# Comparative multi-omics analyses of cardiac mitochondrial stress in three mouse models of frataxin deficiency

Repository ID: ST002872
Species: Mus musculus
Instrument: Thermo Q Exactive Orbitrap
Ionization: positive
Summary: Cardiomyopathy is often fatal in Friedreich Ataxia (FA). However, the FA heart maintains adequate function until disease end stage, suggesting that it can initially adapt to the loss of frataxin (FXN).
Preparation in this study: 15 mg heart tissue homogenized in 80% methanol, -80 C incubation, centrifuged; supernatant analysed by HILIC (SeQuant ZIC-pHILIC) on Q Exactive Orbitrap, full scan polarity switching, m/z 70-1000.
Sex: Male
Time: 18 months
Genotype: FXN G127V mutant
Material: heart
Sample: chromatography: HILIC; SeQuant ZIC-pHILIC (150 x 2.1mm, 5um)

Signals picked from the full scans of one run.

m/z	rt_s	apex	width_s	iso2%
184.003	376	5.5e4	48	-
193.002	376	4.9e4	70	-
137.039	376	4.8e4	14	-
235.023	376	3.4e4	11	-
187.108	376	3.3e4	9	-
147.077	376	2.9e4	18	-
178.072	377	1.8e5	14	-
229.173	377	1.6e5	17	-
229.129	377	8.1e4	13	-
229.062	377	5.0e4	17	-
260.062	377	4.7e4	10	-
229.184	377	4.4e4	12	-
229.119	377	4.4e4	14	-
200.997	377	3.8e4	72	-
479.284	377	3.4e4	10	-
107.070	377	2.7e4	31	-
333.140	377	2.7e4	10	-
182.104	378	7.1e4	17	-
160.097	378	3.5e4	37	-
352.171	378	3.0e4	11	-
106.086	378	2.6e4	25	-
138.043	379	1.8e5	19	-
181.039	379	5.4e4	5	-
190.050	379	3.7e4	85	-
201.132	379	3.6e4	26	-
181.097	379	3.4e4	47	-
246.134	379	3.2e4	8	-
165.066	379	3.2e4	40	-
223.008	379	3.0e4	6	-
153.139	379	3.0e4	32	-
140.070	379	2.9e4	8	-
176.082	379	2.3e4	14	-
227.061	379	2.2e4	10	-
201.058	381	6.3e4	17	-
110.060	381	5.1e4	45	-
159.025	381	4.8e4	9	-
162.128	381	3.5e4	24	-
218.045	381	3.1e4	21	-
170.081	381	3.0e4	21	-
286.176	381	2.8e4	12	-
96.056	381	2.8e4	23	-
119.035	381	2.8e4	10	-
168.052	381	2.8e4	9	-
190.123	381	2.7e4	35	-
167.055	381	2.7e4	13	-
182.093	381	2.7e4	58	-
210.149	382	7.4e4	34	-
279.015	382	6.2e4	14	-
166.123	382	6.2e4	30	-
154.072	382	4.6e4	16	-
83.062	382	3.8e4	27	-
244.005	382	3.0e4	9	-
160.061	382	2.6e4	19	-
165.102	382	2.3e4	35	-
279.159	382	2.2e4	10	-
137.042	383	9.4e4	14	-
222.037	383	4.2e4	14	-
140.045	383	2.7e4	58	-
196.993	383	2.4e4	21	-
295.066	385	2.9e5	12	-
175.002	385	2.9e5	14	9
276.040	385	2.4e5	14	-
181.010	385	1.9e5	17	-
317.017	385	5.7e4	17	-
196.064	385	5.4e4	13	-
165.062	385	5.3e4	21	-
192.105	385	4.9e4	13	-
160.025	385	4.8e4	16	-
282.043	385	3.5e4	9	-
231.084	385	3.3e4	9	-
319.991	385	3.0e4	10	-
169.134	385	2.2e4	13	-
244.089	386	3.1e5	19	-
295.046	386	1.3e5	13	-
279.069	386	1.2e5	12	-
204.063	386	6.7e4	18	-
227.081	386	6.6e4	22	-
273.084	386	6.2e4	13	-
298.022	386	5.8e4	14	-
184.068	386	5.0e4	17	-
271.002	386	4.8e4	13	-
371.053	386	4.5e4	8	-
202.991	386	3.6e4	13	-
215.103	386	3.3e4	18	-
172.133	386	2.6e4	40	-
292.972	386	2.4e4	10	-
312.028	386	2.3e4	6	-
195.099	387	1.7e5	16	-
185.057	387	5.8e4	25	-
235.013	387	4.0e4	17	-
206.037	387	3.2e4	16	-
121.072	387	2.8e4	12	-
127.123	388	4.3e4	23	-
143.030	388	3.6e4	17	-
263.095	388	3.0e4	13	-
140.070	388	2.8e4	8	-
239.051	390	6.4e4	19	-
247.064	390	6.3e4	18	-
139.098	390	5.1e4	17	-
109.076	390	4.7e4	50	-
123.079	390	4.4e4	36	-
205.040	390	4.3e4	18	-
194.996	390	3.5e4	16	-
133.076	390	2.3e4	21	-
219.040	391	2.6e5	18	-
102.066	391	2.0e5	19	-
260.067	391	1.7e5	17	-
178.086	391	1.6e5	14	-
244.035	391	1.6e5	19	-
217.016	391	8.9e4	23	-
220.045	391	8.9e4	22	-
121.040	391	7.9e4	10	-
228.058	391	4.1e4	18	-
122.554	391	4.0e4	10	-
191.081	391	3.7e4	40	-
177.066	391	3.4e4	44	-
111.537	391	3.4e4	10	-
202.067	391	3.2e4	16	-
263.041	391	2.8e4	12	-
123.092	391	2.7e4	34	-
273.167	391	2.6e4	9	-
112.087	391	2.4e4	16	-
236.022	392	1.7e5	19	-
205.060	392	8.7e4	18	-
183.073	392	4.6e4	21	-
260.056	392	4.5e4	18	-
178.035	392	2.3e4	32	-
182.081	394	1.6e5	18	-
186.054	394	8.4e4	23	-
238.019	394	5.2e4	18	-
157.109	394	3.3e4	30	-
140.069	394	3.1e4	18	-
241.011	395	6.1e4	23	-
258.025	395	5.1e4	21	-
265.139	395	4.3e4	14	-
246.087	395	4.2e4	18	-
300.035	395	3.9e4	22	-
222.043	395	3.4e4	30	-
202.078	395	3.2e4	14	-
219.013	395	3.1e4	17	-
342.046	395	2.3e4	13	-
161.092	395	2.3e4	12	-
200.128	396	3.0e5	30	-
112.051	396	2.3e5	18	-
225.034	396	1.1e5	14	-
189.062	396	3.7e4	17	-
164.107	396	3.5e4	32	-
108.081	396	2.9e4	90	-
204.027	396	2.6e4	17	-
222.149	396	2.4e4	18	-
151.050	396	2.2e4	36	-
228.098	398	6.6e4	14	-
101.107	398	3.2e4	37	-
257.993	398	2.6e4	17	-
338.967	398	2.4e4	19	-
120.102	399	6.6e4	18	-
182.058	399	5.6e4	13	-
126.091	399	2.5e4	34	-
166.097	400	4.6e4	32	-
250.080	400	4.3e4	16	-
148.060	400	4.1e4	15	-
168.052	400	3.4e4	15	-
286.151	400	2.9e4	9	-
138.091	400	2.7e4	30	-
353.087	400	2.7e4	5	-
144.096	401	1.5e5	13	-
194.102	401	1.3e5	14	-
164.082	401	3.6e4	63	-
330.091	401	3.2e4	5	-
274.140	401	2.4e4	10	-
162.076	403	2.5e5	13	-
293.054	403	1.6e5	13	-
141.066	403	8.2e4	55	-
169.061	403	6.0e4	18	-
203.223	403	5.3e4	15	-
156.102	403	3.9e4	17	-
172.116	403	3.7e4	39	-
217.068	403	3.7e4	10	-
337.055	403	2.7e4	12	-
209.078	403	2.4e4	14	-
256.097	404	7.8e4	10	-
334.081	404	7.5e4	14	-
244.112	404	5.8e4	13	-
328.223	404	5.0e4	13	-
72.081	404	4.2e4	9	-
348.070	404	3.8e4	34	-
322.006	404	3.7e4	9	-
372.249	404	3.1e4	6	-
243.160	404	3.0e4	12	-
220.971	404	2.4e4	8	-
224.051	404	2.4e4	23	-
137.107	404	2.3e4	16	-
129.139	404	2.2e4	14	-
166.078	405	7.1e4	8	-
284.147	405	5.9e4	12	-
192.102	405	5.6e4	10	-
166.081	405	5.3e4	5	-
163.050	405	4.0e4	36	-
170.081	405	3.4e4	9	-
103.131	405	3.1e4	37	-
